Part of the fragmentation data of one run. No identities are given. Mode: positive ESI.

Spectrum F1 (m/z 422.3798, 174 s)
319.2848, 100.0
405.3563, 41.5
422.3803, 32.6
151.0959, 19.7
89.0599, 7.4
133.0853, 7.1
301.2764, 4.4
387.3247, 4.3
381.2839, 4.0
149.0240, 3.1

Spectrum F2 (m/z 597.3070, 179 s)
597.3102, 100.0
455.1352, 22.4
59.0635, 11.9
537.2809, 7.5
455.1642, 2.7
476.9593, 2.6
269.1369, 1.4
372.9517, 1.1
404.9417, 0.6

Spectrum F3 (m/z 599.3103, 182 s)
531.2704, 100.0
599.3064, 78.9
119.0860, 32.3
69.0469, 29.1
397.1992, 14.8
263.1243, 7.4
133.0635, 6.7
539.2102, 5.1
307.1126, 4.8
374.9387, 4.3

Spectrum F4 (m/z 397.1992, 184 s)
397.1990, 100.0
119.0845, 69.0
256.9584, 23.5
133.0639, 8.4
171.1219, 6.4
274.9754, 4.0
107.0833, 2.5

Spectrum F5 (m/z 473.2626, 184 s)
473.2657, 100.0
59.0649, 27.3
88.1123, 21.4
286.9917, 16.8

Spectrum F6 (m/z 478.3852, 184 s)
88.1127, 100.0
478.3842, 53.4
401.2202, 21.0
229.0002, 8.8
371.0968, 6.7
461.2937, 5.0
355.2226, 4.4

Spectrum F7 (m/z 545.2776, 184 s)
435.1677, 100.0
229.0016, 44.8
545.2735, 32.5
379.1108, 19.7
183.0419, 18.7
355.2854, 12.3
356.2867, 7.2
383.3158, 7.2
165.0281, 5.0
384.3282, 3.6

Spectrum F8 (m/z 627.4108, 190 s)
219.1731, 100.0
627.4142, 75.3
567.2017, 9.1
466.3943, 8.7
507.2191, 8.3
59.0639, 3.9
567.2307, 3.3
523.1957, 3.2
480.2033, 3.0
237.1358, 2.8

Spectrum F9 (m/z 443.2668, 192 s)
323.2259, 100.0
309.2088, 41.8
443.2686, 36.8
341.2364, 31.4
383.2486, 21.5
327.2230, 12.6
401.2648, 6.8
324.2263, 5.2
425.2495, 3.7
359.2409, 3.1

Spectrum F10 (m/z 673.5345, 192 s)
329.2418, 100.0
673.5330, 57.5
367.2818, 15.8
389.2659, 6.0
613.5031, 3.8
328.2093, 2.6

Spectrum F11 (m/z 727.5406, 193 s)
667.5178, 100.0
443.2665, 23.7
607.4951, 20.7
323.2262, 13.7
383.2518, 12.0
309.2096, 10.7
727.5386, 9.2
341.2358, 5.5
327.2208, 4.7
685.5323, 3.7

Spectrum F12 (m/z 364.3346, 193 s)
329.2971, 100.0
347.3033, 68.7
323.2255, 40.7
255.2599, 16.0
341.2340, 15.6
327.2911, 9.2
328.2921, 8.2
254.2538, 7.2
253.2566, 5.7
57.0745, 5.6

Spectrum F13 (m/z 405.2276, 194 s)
405.2307, 100.0
323.2256, 48.1
341.2328, 11.5
364.2560, 5.5
349.0226, 4.3
237.2326, 3.6
359.2437, 3.3
388.2321, 2.3

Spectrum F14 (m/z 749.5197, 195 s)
689.4976, 100.0
629.4792, 92.4
749.5164, 50.5
465.2487, 32.3
405.2259, 30.1
647.4777, 14.2
615.4589, 13.6
707.4960, 10.8
423.2390, 5.6
391.2086, 4.7

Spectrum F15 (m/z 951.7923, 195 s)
667.5158, 100.0
951.7866, 27.1
607.4967, 14.8
891.7617, 12.3
323.2248, 4.8
685.5247, 3.9
341.2376, 2.4

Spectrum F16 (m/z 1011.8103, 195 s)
667.5150, 100.0
1011.8070, 79.9
951.7892, 11.6
727.5339, 10.5
951.7057, 3.6
685.5233, 3.5
383.2472, 3.1
668.5093, 2.2
309.2097, 2.1

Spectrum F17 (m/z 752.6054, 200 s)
391.2821, 100.0
408.3190, 53.8
408.3044, 33.6
391.3060, 26.3
250.1767, 25.2
221.1699, 15.8
88.1126, 13.7
279.1636, 13.3
149.0196, 7.3
173.0787, 7.0

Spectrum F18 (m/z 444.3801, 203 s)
444.3782, 100.0
59.0631, 76.3
324.2298, 34.5
323.2259, 16.4
427.3027, 13.8
384.2486, 12.1
342.2377, 10.1
315.1818, 6.2
341.2337, 5.2
342.2569, 3.9

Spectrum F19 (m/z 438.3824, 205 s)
438.3780, 100.0
239.1473, 78.1
421.3522, 38.1
397.2888, 23.9
133.0861, 20.0
169.0253, 17.7
403.3440, 9.9
415.3006, 8.3
89.0618, 8.0
257.9697, 7.9

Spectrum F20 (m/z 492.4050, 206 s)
102.1286, 100.0
363.1709, 41.8
475.2978, 38.0
492.4014, 32.5
419.2375, 17.5
307.1077, 8.7
251.0467, 7.8
325.2176, 5.5
369.0148, 3.9
60.0825, 3.3

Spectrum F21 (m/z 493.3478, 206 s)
493.3486, 100.0
102.1293, 21.5
103.1315, 10.5
327.2488, 8.9
420.2409, 6.8
349.2260, 5.0
476.3144, 3.9
370.0240, 3.4
103.0887, 3.2
251.0486, 2.1

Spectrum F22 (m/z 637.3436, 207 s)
637.3370, 100.0
353.1850, 11.4
581.2745, 7.2
469.1477, 5.2
525.1867, 3.7
525.2192, 3.6
581.2420, 2.7
393.0892, 2.2
239.0866, 2.2
165.0333, 1.9

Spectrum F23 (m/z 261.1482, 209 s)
98.9762, 100.0
159.0324, 61.0
201.0648, 43.5
159.9987, 42.1
158.9998, 36.9
141.0028, 29.8
160.0392, 25.7
140.0018, 21.4
116.9813, 21.1
99.9814, 16.5

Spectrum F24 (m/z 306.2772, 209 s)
306.2759, 100.0
219.1735, 17.1
113.0612, 12.7
289.2697, 9.2
88.1156, 8.8
203.1399, 5.8

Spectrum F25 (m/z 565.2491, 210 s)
565.2500, 100.0
509.1851, 37.3
223.0520, 18.1
453.1359, 8.4
509.2109, 6.6
398.9344, 5.9
215.1437, 5.8
159.0824, 4.9
279.1166, 4.9
271.1991, 4.8

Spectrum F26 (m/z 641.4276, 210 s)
219.1736, 100.0
641.4193, 30.6

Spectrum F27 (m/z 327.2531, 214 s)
310.3116, 100.0
327.2497, 76.1
293.2866, 16.4
127.1120, 16.2
57.0750, 9.1
152.0626, 8.2
233.0444, 8.1
135.1205, 6.6
168.0596, 6.5
310.3348, 5.8

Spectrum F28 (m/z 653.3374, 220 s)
653.3337, 100.0
369.1807, 96.5
447.1676, 23.8
181.0258, 6.1
597.2689, 6.1
621.3110, 5.6
636.3297, 3.5

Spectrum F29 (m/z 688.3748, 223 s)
688.3660, 100.0
551.2819, 70.5
671.3535, 66.2
431.2248, 52.8
511.2344, 31.2
551.3015, 30.0
285.1700, 20.9
391.2754, 17.1
549.2592, 15.3
391.2891, 14.4

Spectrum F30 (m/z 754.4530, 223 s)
754.4585, 100.0
102.1286, 13.2
88.1098, 1.8
413.2554, 1.5
88.1143, 0.7
60.0919, 0.6

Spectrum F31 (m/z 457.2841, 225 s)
457.2838, 100.0
401.2231, 52.1
397.2897, 41.8
323.2263, 30.0
337.2433, 21.9
341.2424, 19.4
345.1653, 17.5
416.2606, 11.8
173.0416, 7.9
355.2593, 7.5

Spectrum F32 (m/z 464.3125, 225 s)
447.2904, 100.0
464.3121, 23.9
74.0983, 16.0
181.0241, 10.4
447.0950, 8.4
343.0078, 7.7
447.1189, 6.3
181.0316, 5.6
429.0972, 4.1
74.1080, 3.0

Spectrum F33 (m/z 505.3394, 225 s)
470.3672, 100.0
385.2593, 41.9
338.2145, 37.7
59.0628, 36.8
344.2164, 19.0
328.2576, 18.6
402.9871, 15.4
188.1537, 10.5
392.2690, 10.2
361.3021, 9.7

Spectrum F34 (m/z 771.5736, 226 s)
413.2678, 100.0
771.5714, 11.8
381.2983, 4.4

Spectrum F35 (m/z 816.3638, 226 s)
665.2620, 100.0
816.3610, 70.8
799.3356, 46.4
781.3235, 22.5
133.0651, 16.7
515.1965, 4.7
647.2589, 4.6
249.1123, 4.2
313.0789, 2.9
497.1756, 2.8

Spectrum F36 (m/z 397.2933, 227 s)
397.2892, 100.0
256.9583, 19.2
285.1631, 18.1
337.2440, 18.0
173.0391, 17.2
310.3077, 11.5
88.1146, 11.1
216.9565, 10.8
155.0318, 7.4
59.0690, 4.4

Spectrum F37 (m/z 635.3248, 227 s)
635.3243, 100.0
523.1960, 27.1
579.2670, 22.5
467.1374, 10.7
219.1757, 7.6
579.2440, 5.4
279.1161, 5.1
361.1051, 4.0
271.2083, 3.2
594.1588, 3.0

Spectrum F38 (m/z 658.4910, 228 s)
658.4858, 100.0
177.0899, 24.1
133.0641, 2.5
459.2558, 1.9
459.2781, 1.6
221.1134, 1.1
133.0705, 1.0
641.3572, 0.8
598.3718, 0.8

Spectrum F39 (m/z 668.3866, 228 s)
651.3548, 100.0
668.3889, 12.1
595.3203, 10.5
595.2794, 9.4
353.1918, 8.4

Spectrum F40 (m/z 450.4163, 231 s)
59.0627, 100.0
347.3148, 21.4
60.0664, 11.2
341.0545, 7.5
433.3930, 7.1
151.0968, 5.6
450.4138, 3.3
89.0627, 2.8
391.2748, 2.4
390.2452, 2.4

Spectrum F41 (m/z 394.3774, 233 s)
59.0625, 100.0
151.0266, 34.3
150.0260, 32.7
149.0224, 29.2
394.3773, 28.7
195.1217, 28.0
377.3215, 24.9
152.0324, 12.8
133.0879, 8.0
169.0428, 5.3

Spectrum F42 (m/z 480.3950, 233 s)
480.3953, 100.0
88.1130, 81.8
89.1156, 25.0
463.1314, 15.2
371.0965, 13.2
431.3706, 10.2
392.2885, 9.3
281.0559, 8.9
223.0677, 8.5
195.1222, 7.1

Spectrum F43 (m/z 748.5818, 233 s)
413.2671, 100.0
748.5831, 23.2
358.3092, 19.8
341.0948, 5.8
731.2533, 4.6
301.1353, 3.6
547.0892, 3.2

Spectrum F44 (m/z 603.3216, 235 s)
603.3242, 100.0
113.0963, 66.8
491.2371, 10.8
521.3810, 10.3
521.3550, 8.9
95.0903, 8.6
471.0046, 6.8
435.1723, 6.1
478.9480, 5.1
377.2638, 4.6

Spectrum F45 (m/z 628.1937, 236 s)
371.1013, 100.0
355.0688, 87.4
628.1929, 52.9
445.1232, 32.0
223.0634, 29.6
341.0194, 17.0
281.0509, 16.2
266.9985, 15.7
429.0890, 13.7
297.0770, 9.0

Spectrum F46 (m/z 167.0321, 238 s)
149.0228, 100.0
65.0407, 23.4
93.0402, 17.7
126.0230, 11.4
150.0577, 8.7
150.0901, 8.7
121.0307, 7.3
138.1120, 7.2
91.0523, 6.8
149.0941, 6.2

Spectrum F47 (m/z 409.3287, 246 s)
149.0229, 100.0
150.0261, 53.5
392.2877, 53.3
167.0335, 15.0
280.1615, 9.6
168.0374, 7.0
409.3277, 5.4
279.1598, 4.6
71.0869, 3.4
262.1507, 2.9

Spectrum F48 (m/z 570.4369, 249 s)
570.4416, 100.0
177.0905, 41.0
371.2224, 10.7
371.2032, 4.7
133.0878, 2.7
133.0616, 2.7
180.1060, 2.0
428.9817, 1.9
409.3287, 1.5
180.1499, 1.5

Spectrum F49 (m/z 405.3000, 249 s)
300.9337, 100.0
149.0243, 95.0
212.9334, 35.3
282.9024, 29.1
241.0224, 17.9
300.9019, 16.0
71.0855, 15.6
259.0403, 14.8
322.9928, 14.5
388.3478, 13.6

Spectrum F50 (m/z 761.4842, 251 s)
761.4844, 100.0
219.1745, 92.4
744.4578, 10.5
179.1063, 4.5
688.3964, 3.5

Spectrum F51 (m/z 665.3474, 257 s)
665.3476, 100.0
237.1625, 27.4
119.0869, 21.8
133.0643, 18.9
656.5027, 11.4
307.1182, 11.3
279.1208, 11.1
411.1721, 5.7
542.9874, 5.6
441.1913, 5.1

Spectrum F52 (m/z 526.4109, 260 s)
526.4169, 100.0
177.0901, 73.5
327.1966, 30.2
133.0644, 13.0
509.3982, 11.2
509.3755, 5.3
133.0840, 3.6
221.1363, 2.8
413.2784, 2.2
89.0592, 2.1

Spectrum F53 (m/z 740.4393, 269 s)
740.4417, 100.0
667.3519, 24.2
350.3416, 17.4
88.1127, 8.3
723.4080, 6.0
592.2770, 3.4
611.2832, 2.9
636.2570, 2.9
634.2699, 2.3
653.3032, 2.2

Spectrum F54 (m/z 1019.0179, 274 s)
344.3507, 100.0
681.6839, 92.7
1019.0215, 20.6
343.3529, 4.6

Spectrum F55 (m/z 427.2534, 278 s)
427.2567, 100.0
179.0021, 15.7
194.9968, 13.0
164.9843, 9.0
180.9805, 7.8
247.0632, 5.9
277.0833, 5.0
210.9922, 3.6
218.9697, 3.0
341.0309, 2.8

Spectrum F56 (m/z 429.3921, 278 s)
411.3858, 100.0
109.1023, 91.9
393.3758, 84.9
429.3947, 25.0
127.1132, 16.7
67.0573, 14.1
181.0012, 9.3
166.9803, 8.9
393.4091, 5.1
182.9852, 4.7

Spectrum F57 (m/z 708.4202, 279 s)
708.4133, 100.0
88.1132, 15.8
593.5123, 1.0
691.4818, 0.8
667.2206, 0.5
593.5399, 0.5

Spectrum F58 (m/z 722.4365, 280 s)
722.4312, 100.0
102.1287, 18.2
705.3948, 5.6
607.5541, 2.2
705.4354, 1.8
391.2859, 1.8
405.3139, 1.5
662.1847, 1.2
115.1098, 1.0

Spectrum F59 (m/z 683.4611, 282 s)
623.3154, 100.0
683.4577, 23.5
511.1936, 22.0
622.3152, 19.4
510.1913, 15.2
567.2513, 14.0
566.2499, 9.3
621.3087, 6.8
643.2949, 5.9
336.1831, 5.9

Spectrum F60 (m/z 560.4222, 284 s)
560.4171, 100.0
399.2663, 35.8
399.2839, 34.3
355.2861, 32.4
441.3199, 31.6
371.2347, 12.4
377.9538, 8.3
327.2615, 7.8
371.2504, 4.1

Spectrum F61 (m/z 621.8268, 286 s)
509.1859, 100.0
565.2480, 58.4
453.1232, 34.3
223.0523, 27.5
279.1151, 21.4
335.1774, 19.4
271.2062, 14.7
433.1546, 9.7
397.0616, 7.9
215.1435, 6.3

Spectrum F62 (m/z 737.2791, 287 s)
719.2919, 100.0
737.2782, 45.0
116.1419, 18.9
117.1036, 17.2
719.5839, 14.8
117.1482, 12.0
643.3074, 10.5
621.3083, 10.3
659.2722, 7.1
117.1121, 3.0

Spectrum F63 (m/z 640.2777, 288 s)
623.3151, 100.0
511.1916, 22.7
567.2538, 19.9
510.1884, 13.8
622.3127, 10.3
566.2504, 6.7
455.1289, 5.2
454.1256, 4.5
336.1798, 3.3
509.1835, 3.0

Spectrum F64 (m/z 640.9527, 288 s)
623.3170, 100.0
511.1905, 18.3
567.2530, 15.9
510.1884, 9.1
455.1299, 4.2
566.2510, 4.0
454.1277, 3.1
624.3212, 2.8
223.0514, 2.2
224.0553, 2.1

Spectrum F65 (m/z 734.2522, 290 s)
734.2499, 100.0
621.3103, 25.4
674.2026, 3.0
113.0712, 2.5
114.0901, 2.4
674.2478, 1.5
509.1827, 1.3
616.2191, 0.9
565.2434, 0.9
373.9472, 0.7

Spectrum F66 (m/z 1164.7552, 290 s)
621.3080, 100.0
638.3386, 37.3
1164.7399, 6.5
544.4554, 6.2
565.2418, 5.0
639.3617, 3.8
623.3130, 2.9
355.2853, 2.7
544.1491, 2.5
509.1773, 2.2

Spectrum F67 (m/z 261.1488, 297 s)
98.9762, 100.0
140.0022, 51.1
160.0351, 30.9
99.9808, 26.3
159.0329, 25.1
201.0682, 22.3
158.9954, 17.0
159.9935, 13.8
177.0059, 12.0
141.0394, 10.7

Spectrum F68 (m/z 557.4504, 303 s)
557.4440, 100.0
59.0638, 30.8
496.9499, 25.2
371.2271, 11.4
167.1254, 10.9
497.3149, 10.1
512.1713, 7.7
150.1015, 7.3
415.2709, 6.9
413.2630, 6.9

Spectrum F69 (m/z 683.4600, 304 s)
683.4592, 100.0
623.3101, 10.3
59.0611, 4.3
622.3128, 3.3
545.2637, 3.1
623.2831, 2.5

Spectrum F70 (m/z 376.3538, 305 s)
376.3556, 100.0
256.9644, 33.6
341.3069, 23.9
201.1488, 8.9
341.2371, 7.6
274.9743, 7.2
341.2250, 6.4
316.0000, 5.2
359.2422, 4.1
98.9776, 4.0

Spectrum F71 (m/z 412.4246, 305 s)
59.0627, 100.0
412.4231, 52.1
395.3933, 20.1
395.3765, 18.2
354.3627, 11.7
88.1181, 5.1
325.2925, 4.4
397.3120, 3.2
95.0862, 3.2
107.0877, 2.5

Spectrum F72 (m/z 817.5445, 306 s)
817.5484, 100.0
688.3962, 38.3
219.1741, 29.1
800.5203, 22.9
744.4587, 19.7
470.2308, 14.6
179.1060, 14.3
632.3315, 12.8
526.2930, 11.5
582.3531, 7.9

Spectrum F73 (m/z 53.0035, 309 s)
53.0051, 100.0
53.0129, 33.0
53.0251, 16.2
52.8467, 4.6

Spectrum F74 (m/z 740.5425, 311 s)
740.5482, 100.0
88.1148, 9.9
350.3344, 9.4
413.2656, 4.7
625.5206, 2.3
350.3640, 1.4
128.9600, 1.1

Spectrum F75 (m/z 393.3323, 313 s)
393.3334, 100.0
149.0230, 97.3
150.0264, 90.9
151.0276, 70.0
281.1644, 24.3
168.0386, 16.8
167.0340, 13.5
169.0356, 13.3
280.1582, 9.5
113.1359, 7.6

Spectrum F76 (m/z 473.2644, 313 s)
473.2632, 100.0
414.2677, 17.0
413.2654, 10.2
59.0635, 6.2
59.0665, 3.3

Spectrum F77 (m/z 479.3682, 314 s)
88.1124, 100.0
89.1165, 22.9
367.2802, 11.1
413.2685, 10.5
391.2854, 8.3
149.0232, 4.6
413.2492, 2.9

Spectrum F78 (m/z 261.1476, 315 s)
98.9756, 100.0
140.0037, 27.3
160.0069, 27.1
99.9823, 25.8
141.0067, 22.3
180.9724, 21.8
158.9953, 20.5
201.0257, 17.3
159.0092, 17.2
160.0372, 17.0

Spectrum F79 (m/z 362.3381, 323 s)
362.3392, 100.0
327.2539, 75.5
201.1474, 49.8
127.1116, 9.4
57.0731, 5.2
345.2657, 4.3
229.1764, 2.8
241.9806, 2.1
109.1004, 2.0
345.2909, 1.7

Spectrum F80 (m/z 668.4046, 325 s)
651.3811, 100.0
595.3171, 41.6
159.0800, 11.1
539.2572, 10.9
668.4037, 9.9
253.1199, 5.8
215.1375, 4.1
231.0738, 4.0
231.0840, 3.9
539.2411, 3.4

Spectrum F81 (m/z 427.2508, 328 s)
427.2490, 100.0
164.9848, 16.5
179.0041, 12.1
344.9819, 11.2
325.2884, 10.9
366.8521, 8.7
247.0574, 3.6

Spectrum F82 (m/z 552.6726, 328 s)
59.0631, 100.0
552.6661, 85.2
470.3175, 59.0
470.3349, 59.0
297.0820, 46.8
281.0443, 45.6
493.3480, 40.2
102.1246, 36.6
268.9878, 29.7
281.0573, 15.2

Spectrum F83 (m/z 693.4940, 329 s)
693.5037, 100.0
219.1751, 74.2
458.3127, 19.8
676.4409, 14.4
676.4829, 9.6
335.1171, 1.7

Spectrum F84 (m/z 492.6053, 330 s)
102.1280, 100.0
363.1733, 11.3
475.2923, 11.2
419.2372, 10.2
307.1068, 3.9
492.6030, 3.7
475.1659, 3.5
251.0536, 2.1

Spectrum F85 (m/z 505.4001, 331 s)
505.4006, 100.0
59.0629, 71.9
470.3653, 26.8
344.2208, 5.6
328.2530, 4.5
344.2624, 3.7
470.3874, 2.2
88.1175, 1.9

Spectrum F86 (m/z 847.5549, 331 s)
847.5538, 100.0
770.5115, 47.9
552.3428, 36.2
830.5208, 20.8
219.1727, 13.6
830.5449, 9.3
574.2490, 6.7
612.3559, 5.6
630.3096, 3.5
606.2640, 3.2

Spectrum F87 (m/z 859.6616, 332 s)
859.6583, 100.0
413.2634, 35.9
469.3257, 27.9
184.0728, 7.5
842.4647, 1.2

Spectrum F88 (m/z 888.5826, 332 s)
888.5758, 100.0
59.0631, 5.9
414.2579, 5.2
266.9697, 3.2
184.0723, 2.6
741.4580, 1.8

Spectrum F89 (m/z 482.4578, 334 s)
264.2709, 100.0
464.4394, 96.6
282.2737, 33.7
464.4593, 31.1
283.1783, 25.4
446.4245, 18.9
283.1713, 18.8
441.2909, 18.8
177.1107, 17.8
465.3777, 16.0

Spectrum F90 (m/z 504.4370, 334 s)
504.4340, 100.0
469.3720, 29.4
469.3543, 11.1
424.3658, 9.6
327.2489, 8.5
385.2571, 7.3
329.2639, 6.8
343.2504, 6.7
469.3870, 6.1
407.3399, 5.7

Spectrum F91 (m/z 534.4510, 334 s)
88.1137, 100.0
534.4504, 98.4
517.2345, 23.0
439.1086, 8.2
397.0434, 5.9
445.0881, 5.5
144.1191, 2.4

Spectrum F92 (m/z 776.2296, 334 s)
776.2310, 100.0
371.1009, 44.4
355.0687, 42.6
445.1143, 27.2
341.0149, 20.2
429.0848, 19.6
741.1978, 17.8
503.1058, 15.7
281.0510, 14.2
223.0628, 9.3

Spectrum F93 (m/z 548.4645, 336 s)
102.1282, 100.0
489.2532, 50.4
548.4685, 46.7
531.2716, 19.7
531.2984, 13.1
531.4055, 13.1
507.2607, 12.8
531.3770, 10.5
317.1064, 8.1
507.2146, 7.7

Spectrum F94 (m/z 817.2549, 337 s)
817.2559, 100.0
219.1717, 18.4
59.0636, 8.8
800.5029, 8.6
220.1754, 6.9
632.3643, 3.3
233.1887, 2.8
688.3995, 2.6
234.1951, 2.5
179.1114, 2.3

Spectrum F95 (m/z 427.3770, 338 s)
427.3748, 100.0
185.1160, 64.7
315.2487, 28.7
59.0622, 17.8
139.1142, 15.2
410.4232, 14.6
323.0423, 9.8
203.1298, 9.2
410.4009, 8.7
121.1036, 7.7

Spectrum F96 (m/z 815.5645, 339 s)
815.5668, 100.0
219.1723, 33.7
233.1886, 15.4
579.5338, 11.0
798.5261, 7.5
780.5153, 3.4
609.2813, 3.3
580.3304, 2.3
184.0748, 2.2
756.4854, 1.5

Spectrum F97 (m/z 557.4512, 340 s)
557.4432, 100.0
59.0627, 46.6
372.1012, 11.6
167.0809, 5.2
497.0624, 4.5

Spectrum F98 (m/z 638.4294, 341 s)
621.3076, 100.0
638.4319, 86.1
88.1133, 27.5
509.1832, 20.6
565.2466, 18.1
453.1245, 6.0
279.1150, 5.6
335.1767, 5.3
223.0519, 3.4
432.1754, 3.2

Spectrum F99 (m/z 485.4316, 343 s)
59.0631, 100.0
485.4250, 97.6
467.2846, 11.9
467.2617, 7.1
91.0660, 4.2
450.4450, 4.1
468.3240, 2.4

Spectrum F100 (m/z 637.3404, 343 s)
637.3418, 100.0
353.1863, 13.6
431.1728, 11.4
229.0975, 4.9
297.1251, 4.7
267.1539, 3.7
367.2029, 2.6
215.1443, 1.8
311.1479, 1.6
375.1143, 1.6

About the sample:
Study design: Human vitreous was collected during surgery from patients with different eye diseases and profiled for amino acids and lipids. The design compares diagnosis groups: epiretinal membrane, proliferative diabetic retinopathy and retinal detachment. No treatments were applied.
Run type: pooled QC
Method: positive mode
Project: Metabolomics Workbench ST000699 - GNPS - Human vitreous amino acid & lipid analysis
